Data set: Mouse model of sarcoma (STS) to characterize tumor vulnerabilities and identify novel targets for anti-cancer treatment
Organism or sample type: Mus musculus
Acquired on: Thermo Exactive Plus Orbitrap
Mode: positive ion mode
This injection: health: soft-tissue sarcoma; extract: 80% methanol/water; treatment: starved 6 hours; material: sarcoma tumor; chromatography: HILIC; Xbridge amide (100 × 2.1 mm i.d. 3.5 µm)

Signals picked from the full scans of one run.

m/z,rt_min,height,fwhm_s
169.134,3.07,2.2e4,16
299.009,3.07,2.2e4,16
437.303,3.07,2.1e4,7
151.062,3.09,2.6e5,10
183.113,3.09,7.2e4,10
334.176,3.09,6.5e4,13
108.044,3.09,5.8e4,7
362.987,3.09,5.4e4,21
188.023,3.09,4.8e4,17
504.343,3.09,3.8e4,8
82.537,3.09,3.5e4,23
271.075,3.09,3.5e4,10
282.110,3.09,3.0e4,7
177.066,3.09,3.0e4,8
560.335,3.09,2.9e4,14
102.055,3.09,2.7e4,26
241.093,3.09,2.6e4,7
142.017,3.09,2.1e4,11
468.309,3.11,2.9e5,9
175.048,3.11,2.1e5,9
375.215,3.11,1.4e5,92
411.431,3.11,7.4e4,12
152.047,3.11,6.2e4,33
724.967,3.11,5.0e4,18
878.569,3.11,4.9e4,16
345.204,3.11,4.5e4,24
580.434,3.11,4.0e4,13
204.123,3.11,3.6e4,29
160.097,3.11,3.5e4,16
313.274,3.11,3.2e4,7
155.118,3.11,2.6e4,16
131.118,3.11,2.5e4,19
314.983,3.11,2.5e4,15
388.355,3.11,2.4e4,14
160.108,3.11,2.2e4,11
664.458,3.11,2.0e4,15
274.184,3.14,9.1e4,8
182.048,3.14,7.2e4,24
476.276,3.14,7.2e4,8
570.342,3.14,6.4e4,12
468.345,3.14,6.3e4,9
120.066,3.14,6.2e4,11
328.249,3.14,4.6e4,10
363.238,3.14,4.6e4,16
436.282,3.14,3.3e4,6
143.082,3.14,3.2e4,13
263.143,3.14,2.8e4,22
464.374,3.14,2.4e4,12
135.003,3.16,1.5e5,26
150.977,3.16,8.2e4,33
125.071,3.16,7.4e4,71
452.278,3.16,3.9e4,9
265.155,3.16,3.2e4,24
127.087,3.16,2.6e4,15
142.086,3.16,2.1e4,26
88.076,3.18,5.0e5,54
642.437,3.18,3.3e5,21
412.306,3.18,2.7e5,9
134.081,3.18,1.3e5,15
245.186,3.18,1.1e5,20
402.337,3.18,1.0e5,24
483.647,3.18,7.5e4,23
247.043,3.18,4.9e4,21
158.013,3.18,2.6e4,17
220.128,3.18,2.2e4,17
326.218,3.18,2.2e4,6
440.314,3.20,8.6e4,9
295.166,3.20,4.6e4,14
229.155,3.20,3.1e4,19
314.233,3.24,4.5e5,9
258.074,3.24,1.2e5,12
461.211,3.24,8.5e4,9
233.073,3.24,7.3e4,14
249.051,3.24,6.1e4,14
220.129,3.24,3.5e4,14
484.316,3.24,2.9e4,29
214.038,3.24,2.6e4,12
174.149,3.24,2.0e4,14
778.538,3.27,2.1e5,35
670.468,3.27,1.4e5,18
113.035,3.27,1.4e5,10
340.358,3.27,9.1e4,25
437.411,3.27,7.1e4,35
239.106,3.27,4.2e4,16
540.367,3.27,3.4e4,11
180.102,3.27,3.1e4,21
215.043,3.27,3.0e4,10
663.366,3.27,2.8e4,16
647.392,3.27,2.7e4,13
626.413,3.27,2.6e4,22
162.076,3.27,2.5e4,11
388.306,3.29,3.6e5,9
119.035,3.31,4.9e4,12
89.394,3.31,3.8e4,12
273.048,3.31,3.1e4,9
98.024,3.31,2.6e4,13
121.072,3.33,3.9e5,14
386.290,3.33,3.1e5,12
147.077,3.33,4.4e4,18
625.410,3.35,6.7e4,20
838.538,3.35,3.8e4,28
111.046,3.35,3.2e4,12
89.506,3.35,2.6e4,8
854.569,3.37,1.8e5,29
779.542,3.37,1.1e5,36
675.544,3.37,8.1e4,21
826.536,3.37,5.5e4,30
763.511,3.37,5.0e4,28
812.522,3.37,4.1e4,22
312.217,3.37,4.0e4,12
169.028,3.37,2.3e4,26
842.510,3.37,2.3e4,13
438.414,3.37,2.3e4,32
203.063,3.37,2.2e4,17
384.275,3.40,2.1e5,9
92.285,3.42,3.3e4,8
512.335,3.42,3.0e4,10
150.059,3.46,8.2e4,18
86.060,3.48,1.2e5,31
81.045,3.51,3.2e4,18
231.171,3.53,2.1e5,10
248.168,3.53,3.5e4,10
244.166,3.53,2.7e4,18
99.055,3.53,2.5e4,31
701.560,3.55,4.1e5,25
89.394,3.55,1.3e5,15
762.507,3.55,1.1e5,28
98.975,3.55,5.7e4,14
111.067,3.55,3.0e4,50
140.002,3.55,2.7e4,14
754.538,3.57,5.0e5,22
159.113,3.57,4.2e5,17
100.076,3.57,1.5e5,18
144.066,3.57,9.2e4,17
161.092,3.57,9.2e4,15
852.551,3.57,9.2e4,19
728.523,3.57,9.2e4,43
89.506,3.57,5.4e4,14
134.027,3.57,4.0e4,40
463.426,3.57,3.5e4,35
89.393,3.57,3.3e4,15
214.038,3.57,2.4e4,10
200.092,3.57,2.1e4,18
124.025,3.57,2.1e4,12
90.055,3.59,7.5e4,45
201.053,3.59,6.5e4,17
461.211,3.59,5.1e4,11
202.108,3.61,3.5e5,11
98.984,3.61,1.4e5,26
155.011,3.61,1.4e5,10
184.097,3.61,1.3e5,13
121.040,3.61,4.6e4,11
267.134,3.61,4.2e4,10
221.116,3.61,3.9e4,11
262.038,3.61,2.2e4,14
233.150,3.63,2.7e5,14
330.060,3.63,2.1e5,11
130.050,3.63,2.0e5,13
253.119,3.63,1.4e5,10
219.098,3.63,9.8e4,15
153.999,3.63,8.2e4,13
192.050,3.63,7.4e4,13
223.108,3.63,7.4e4,11
217.155,3.63,7.3e4,11
84.044,3.63,7.2e4,30
213.016,3.63,6.3e4,15
189.087,3.63,6.2e4,14
120.081,3.63,5.3e4,15
86.839,3.63,5.2e4,10
162.076,3.63,5.1e4,9
249.029,3.63,4.1e4,17
225.091,3.63,3.9e4,10
292.035,3.63,3.9e4,15
181.064,3.63,3.8e4,10
164.995,3.63,3.7e4,10
221.096,3.63,3.6e4,9
289.049,3.63,3.5e4,18
274.092,3.63,3.5e4,19
206.102,3.63,3.2e4,14
153.041,3.63,3.0e4,11
311.128,3.63,3.0e4,11
292.103,3.63,2.7e4,9
148.061,3.63,2.7e4,15
281.150,3.63,2.7e4,14
249.127,3.63,2.6e4,9
174.040,3.63,2.3e4,10
113.000,3.63,2.3e4,10
251.106,3.63,2.3e4,14
306.049,3.63,2.3e4,15
132.066,3.63,2.2e4,27
360.275,3.65,3.2e5,9
92.285,3.65,2.9e5,10
203.139,3.65,2.0e5,13
92.396,3.65,1.1e5,17
227.070,3.65,8.7e4,13
92.283,3.65,8.3e4,6
89.618,3.65,6.2e4,6
280.130,3.65,6.0e4,15
263.139,3.65,4.4e4,13
114.055,3.65,4.1e4,18
